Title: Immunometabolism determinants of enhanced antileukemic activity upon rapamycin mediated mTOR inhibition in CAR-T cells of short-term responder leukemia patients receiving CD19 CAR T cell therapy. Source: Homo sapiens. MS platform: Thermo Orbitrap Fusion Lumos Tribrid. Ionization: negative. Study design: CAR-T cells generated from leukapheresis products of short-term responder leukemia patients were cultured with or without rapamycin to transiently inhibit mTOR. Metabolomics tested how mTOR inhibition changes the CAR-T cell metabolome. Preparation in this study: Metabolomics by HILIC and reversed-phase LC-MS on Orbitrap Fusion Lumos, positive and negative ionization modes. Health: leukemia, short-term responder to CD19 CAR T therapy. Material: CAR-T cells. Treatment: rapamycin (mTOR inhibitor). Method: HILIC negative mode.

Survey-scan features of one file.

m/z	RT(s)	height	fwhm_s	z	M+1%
80.002	917	5.3e4	3	-	-
84.020	917	5.1e4	5	-	-
137.047	917	5.1e4	5	-	-
182.057	917	5.0e4	5	-	-
165.041	917	5.0e4	5	-	-
126.020	917	4.9e4	6	-	-
112.004	917	4.7e4	6	-	-
168.041	917	4.7e4	4	-	-
87.020	917	4.5e4	22	-	-
203.057	917	4.5e4	5	-	-
94.041	917	4.4e4	5	-	-
180.041	917	4.4e4	4	-	-
143.046	917	4.4e4	4	-	-
124.015	917	4.3e4	4	-	-
162.031	917	4.3e4	5	-	-
159.031	917	4.2e4	5	-	-
147.031	917	4.1e4	5	-	-
136.052	918	5.0e5	5	1	7
148.052	918	5.0e5	5	1	6
115.051	918	1.7e5	5	-	-
189.078	918	1.1e5	5	-	-
161.047	918	1.1e5	5	-	-
193.073	918	8.6e4	5	-	-
100.040	918	7.9e4	5	-	-
85.041	918	4.8e4	6	-	-
72.009	918	4.5e4	6	-	-
208.073	918	4.3e4	5	-	-
151.063	918	4.2e4	5	-	-
117.046	918	4.2e4	6	-	-
110.036	918	3.4e5	5	1	5
82.041	918	9.6e4	5	-	-
180.078	918	6.2e4	5	-	-
192.078	918	5.2e4	5	-	-
133.041	919	1.2e5	5	-	-
135.056	919	9.2e4	5	-	-
173.047	919	7.8e4	5	-	-
108.057	919	6.2e4	5	-	-
99.009	919	4.2e4	8	-	-
124.052	920	4.1e5	5	1	6
132.057	920	3.8e5	5	1	7
130.041	920	3.7e5	5	1	6
105.046	920	3.6e5	5	1	9
145.052	920	3.4e5	5	1	7
120.057	920	3.0e5	5	1	7
118.041	920	2.7e5	5	1	7
101.061	920	2.7e5	13	1	6
163.063	920	2.5e5	5	1	8
150.067	920	2.2e5	5	-	-
175.062	920	1.7e5	5	-	-
131.036	920	1.6e5	5	-	-
249.978	920	1.6e5	7	-	-
133.052	920	1.6e5	5	-	-
138.067	920	1.5e5	5	-	-
162.067	920	1.5e5	5	-	-
121.052	920	1.4e5	5	-	-
149.047	920	1.3e5	5	-	-
187.063	920	1.1e5	5	-	-
205.073	920	1.0e5	5	-	-
144.057	920	1.0e5	5	-	-
147.068	920	1.0e5	5	-	-
177.078	920	8.0e4	5	-	-
134.072	920	6.4e4	5	-	-
190.062	920	6.0e4	5	-	-
174.067	920	5.6e4	5	-	-
216.089	920	5.6e4	5	-	-
214.073	920	5.0e4	5	-	-
165.078	920	4.5e4	5	-	-
107.036	920	3.9e5	5	1	4
291.989	920	3.0e5	6	1	9
123.056	920	2.6e5	5	-	-
87.045	920	1.6e5	11	-	-
157.052	920	1.6e5	5	-	-
171.067	920	1.4e5	4	-	-
159.068	920	1.4e5	5	-	-
146.072	920	7.0e4	4	-	-
96.057	920	6.8e4	5	-	-
201.078	920	6.8e4	5	-	-
186.079	920	6.1e4	4	-	-
142.041	920	5.5e4	5	-	-
173.083	920	5.4e4	5	-	-
85.029	920	5.3e4	18	-	-
217.073	920	5.1e4	5	-	-
172.063	920	4.9e4	5	-	-
198.078	920	4.6e4	4	-	-
156.057	920	4.3e4	4	-	-
190.073	920	4.2e4	5	-	-
112.015	921	1.1e5	4	-	-
